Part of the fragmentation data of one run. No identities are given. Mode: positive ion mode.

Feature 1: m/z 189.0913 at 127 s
189.0911 100;
174.0677 41;
129.0701 22;
157.0649 19;
158.0729 5;
131.0857 4;
161.0962 4;
175.0713 3;
128.0623 2;
146.0727 1;
143.0857 1;
130.0726 1;
161.0598 1;
173.0600 1

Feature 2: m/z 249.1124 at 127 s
249.1120 100;
159.0804 73;
187.0753 51;
204.0779 36;
131.0856 32;
189.0908 25;
231.1015 23;
161.0960 21;
129.0700 19;
171.0802 17;
157.0648 17;
216.0780 14;
143.0857 9;
145.0654 8;
199.0749 7;
144.0566 7;
160.0842 6;
221.1171 6;
203.0705 6;
169.0762 6;
205.0841 6;
153.0698 6;
188.0801 6;
173.0597 5;
170.0726 5;
206.0936 5;
219.1004 5;
141.0697 5

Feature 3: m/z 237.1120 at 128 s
189.0911 100;
219.1016 88;
159.0806 46;
201.0911 36;
174.0674 32;
187.0751 28;
131.0857 26;
63.8882 24;
157.0648 21;
175.0751 15;
129.0698 13;
141.0703 12;
169.0641 11;
220.1050 10;
144.0571 9;
190.0941 9;
207.1014 7;
186.0675 6;
191.1065 6;
213.9219 6;
219.0809 3;
114.0915 3;
145.0641 3;
170.0716 3;
55.9351 3;
192.0780 2;
191.0701 2;
202.0939 2

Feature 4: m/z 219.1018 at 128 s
189.0908 100;
174.0674 46;
219.1013 44;
201.0908 41;
159.0803 30;
131.0854 28;
157.0646 19;
141.0697 16;
129.0699 15;
169.0644 15;
186.0673 13;
175.0748 12;
190.0941 9;
191.1066 7;
158.0726 6;
170.0726 5;
202.0946 4;
137.0600 3;
161.0959 3;
188.0833 3;
144.0569 3;
132.0886 2;
160.0516 2;
131.0491 2;
163.0753 2

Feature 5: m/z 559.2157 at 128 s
559.2152 100;
63.9436 27;
63.9399 7;
413.1577 3;
111.8725 3;
109.8480 2;
103.0744 2;
298.9979 2;
162.8259 2;
61.9793 2;
90.9612 2

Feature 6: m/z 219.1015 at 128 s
189.0908 100;
174.0674 50;
219.1014 39;
201.0908 39;
159.0804 31;
131.0855 29;
190.0942 28;
157.0647 19;
141.0697 19;
175.0732 18;
129.0699 17;
169.0645 14;
186.0674 13;
202.0942 12;
158.0717 9;
170.0711 7;
160.0836 7;
132.0888 6;
191.1081 5;
187.0716 5;
188.0831 4;
142.0728 4;
161.0965 4;
137.0595 3;
203.1075 3;
131.0491 3;
171.0797 3;
160.0517 3

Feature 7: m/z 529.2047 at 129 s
529.2043 100;
114.0914 19;
496.3557 6;
321.6642 5;
348.7270 5;
83.9662 4

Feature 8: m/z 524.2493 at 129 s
219.1014 100;
189.0908 12;
85.0287 12;
220.1046 9;
71.0497 9;
203.1062 4;
201.0909 4;
137.0599 2

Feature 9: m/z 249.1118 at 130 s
249.1117 100;
159.0802 72;
187.0751 51;
131.0855 33;
204.0779 33;
189.0908 30;
161.0959 23;
129.0699 22;
171.0801 19;
231.1009 18;
157.0647 17;
216.0781 11;
143.0851 9;
170.0723 9;
199.0752 8;
173.0599 8;
221.1171 8;
145.0646 7;
188.0798 6;
141.0694 6;
198.0667 6;
160.0835 6;
205.0839 6;
128.0622 5;
218.0920 5;
219.1015 5;
133.0647 5;
203.0692 5

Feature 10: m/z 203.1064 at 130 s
203.1065 100;
171.0802 63;
143.0854 39;
175.0751 36;
174.0674 17;
188.0830 16;
162.0674 13;
128.0620 9;
161.0594 5;
172.0839 5;
143.0492 4;
160.0519 3;
153.0694 3;
137.0593 3;
176.0783 3;
144.0891 3;
115.0543 2;
79.0545 2;
129.0693 1;
189.0864 1

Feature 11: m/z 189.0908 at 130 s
189.0908 100;
174.0673 41;
129.0698 20;
157.0647 18;
158.0725 5;
131.0855 4;
161.0960 3;
175.0709 3;
128.0617 2;
173.0593 1;
143.0852 1;
130.0732 1;
146.0724 1

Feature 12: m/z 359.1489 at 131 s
279.1015 100;
291.1014 88;
263.1066 83;
247.0753 76;
231.0806 49;
137.0598 48;
219.0808 34;
261.0909 30;
248.0815 20;
292.1060 16;
309.1119 16;
264.0780 15;
280.1052 13;
251.1067 13;
323.1276 13;
276.0785 12;
203.0852 11;
259.0747 10;
189.0898 10;
153.0545 9;
341.1382 8;
264.1095 8;
311.1273 8;
175.0750 8;
232.0854 7;
277.0841 7;
109.0652 7;
308.1032 6

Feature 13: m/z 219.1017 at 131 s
189.0910 100;
174.0675 44;
201.0909 41;
219.1015 40;
159.0805 28;
131.0855 24;
141.0699 17;
157.0647 16;
169.0646 15;
129.0699 14;
186.0675 13;
175.0748 10;
190.0944 10;
158.0726 7;
170.0728 6;
191.1063 5;
202.0944 4;
161.0961 4;
188.0829 4;
160.0841 3;
137.0597 3;
160.0521 2;
144.0567 2;
163.0753 2;
187.0732 2;
131.0493 2;
132.0888 2

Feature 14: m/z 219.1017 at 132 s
189.0909 100;
174.0674 53;
201.0908 39;
219.1013 39;
159.0804 30;
131.0855 29;
190.0942 27;
157.0647 20;
175.0735 18;
141.0698 18;
129.0699 17;
169.0645 15;
186.0674 13;
202.0942 12;
158.0722 8;
170.0716 7;
160.0837 7;
132.0888 6;
203.1069 5;
191.1079 5;
171.0800 5;
187.0716 4;
142.0733 4;
161.0961 4;
188.0831 4;
131.0491 3;
137.0598 3;
160.0519 3

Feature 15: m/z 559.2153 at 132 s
559.2147 100;
219.1018 12;
413.1564 11;
137.0596 8;
384.0645 6;
273.0479 4;
368.0667 4;
311.1267 3;
175.0755 3;
165.8743 3;
109.0037 3

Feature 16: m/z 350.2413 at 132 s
350.2412 100;
114.0915 10;
209.1645 1;
228.1594 1;
322.2488 1

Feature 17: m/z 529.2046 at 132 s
529.2003 100;
114.0915 43;
244.1666 7;
226.8942 5

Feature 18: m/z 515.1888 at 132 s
515.1884 100;
114.0915 19;
52.9721 3;
228.1611 3;
96.0819 3

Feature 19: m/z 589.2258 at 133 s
589.2246 100;
64.0153 57;
64.0116 26;
443.1660 11;
88.0865 7;
200.1134 7;
125.1660 6;
572.7516 6

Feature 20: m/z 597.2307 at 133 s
175.0363 100;
385.1251 69;
399.1405 66;
597.2299 61;
204.0753 21;
219.0626 19;
217.0834 14;
400.1436 6;
386.1294 5;
549.2081 5;
137.0592 4;
189.0522 4;
401.1563 4;
352.1288 3;
191.0332 3;
176.0399 3;
190.8610 2;
56.9003 2

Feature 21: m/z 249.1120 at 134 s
249.1118 100;
159.0802 79;
187.0751 55;
204.0777 36;
131.0854 34;
189.0907 34;
161.0959 26;
129.0698 24;
231.1012 22;
171.0801 20;
157.0647 15;
216.0779 14;
143.0853 9;
199.0746 8;
221.1161 8;
145.0645 8;
144.0571 7;
205.0840 7;
173.0595 7;
175.0753 7;
141.0698 7;
169.0766 6;
188.0812 6;
198.0670 6;
160.0835 6;
170.0721 6;
203.0706 6;
219.1012 5

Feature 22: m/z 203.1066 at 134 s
203.1065 100;
171.0802 59;
143.0854 37;
175.0751 34;
174.0676 18;
188.0830 15;
162.0673 12;
84.9600 12;
128.0619 8;
160.0518 5;
172.0840 5;
161.0598 5;
180.9832 4;
143.0494 2;
137.0601 2;
179.9537 2;
102.9705 2;
153.0698 2;
144.0892 1;
162.9736 1;
200.8455 1

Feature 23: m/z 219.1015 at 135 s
189.0907 100;
174.0673 46;
219.1012 41;
201.0907 38;
159.0802 32;
131.0854 25;
157.0646 16;
141.0697 15;
169.0643 13;
129.0698 13;
175.0748 12;
186.0673 11;
190.0938 9;
158.0724 7;
170.0722 6;
191.1068 6;
202.0938 4;
161.0957 3;
188.0829 3;
144.0568 3;
131.0491 2;
137.0595 2;
163.0750 2;
160.0515 2;
187.0737 2

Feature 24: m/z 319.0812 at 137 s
151.0388 100;
139.0388 47;
163.0387 28;
181.0495 12;
189.0546 6;
169.0489 5;
193.0494 4;
175.0395 4;
135.0441 4;
152.0424 4;
231.0646 3;
233.0800 3

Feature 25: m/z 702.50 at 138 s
702.4962 100;
64.1885 1

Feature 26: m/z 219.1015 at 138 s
189.0909 100;
174.0675 41;
201.0908 40;
219.1013 39;
159.0805 29;
131.0855 26;
157.0646 18;
141.0698 16;
129.0699 14;
169.0646 12;
186.0674 11;
175.0749 11;
190.0942 8;
158.0725 7;
191.1063 6;
170.0721 6;
202.0944 3;
161.0960 3;
187.0744 3;
131.0491 2;
137.0598 2;
188.0823 2;
163.0752 2;
160.0836 2;
160.0516 2

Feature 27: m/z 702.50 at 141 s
702.4963 100;
64.1893 3

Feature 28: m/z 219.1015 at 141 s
189.0909 100;
174.0674 45;
219.1014 41;
201.0908 39;
159.0803 30;
131.0855 25;
157.0647 19;
141.0697 16;
169.0644 13;
129.0698 13;
175.0748 12;
186.0675 12;
190.0942 8;
158.0727 6;
191.1064 6;
170.0724 4;
202.0946 4;
161.0957 4;
63.9483 3;
188.0832 3;
192.9622 3;
134.9564 3;
144.0568 3;
137.0597 3;
63.9445 3;
187.0744 3;
150.9510 2;
160.0842 2

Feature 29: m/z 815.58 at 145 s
815.5810 100;
63.9893 7;
582.8610 1;
84.0558 1

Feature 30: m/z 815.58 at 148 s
815.5798 100;
589.2947 1;
764.8398 1;
495.9406 1;
544.1399 1;
212.1748 1;
554.6027 1;
70.9442 1

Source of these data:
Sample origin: Euphorbiaceae
Mass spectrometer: Q-Exactive Plus
Preparation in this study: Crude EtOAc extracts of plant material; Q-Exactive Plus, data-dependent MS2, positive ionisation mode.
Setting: New Caledonia
Method: Q-Exactive Plus, ddMS2, positive mode
Extract: ethyl acetate
Material: plant crude extract
Title: New Caledonian Euphorbiaceae part1
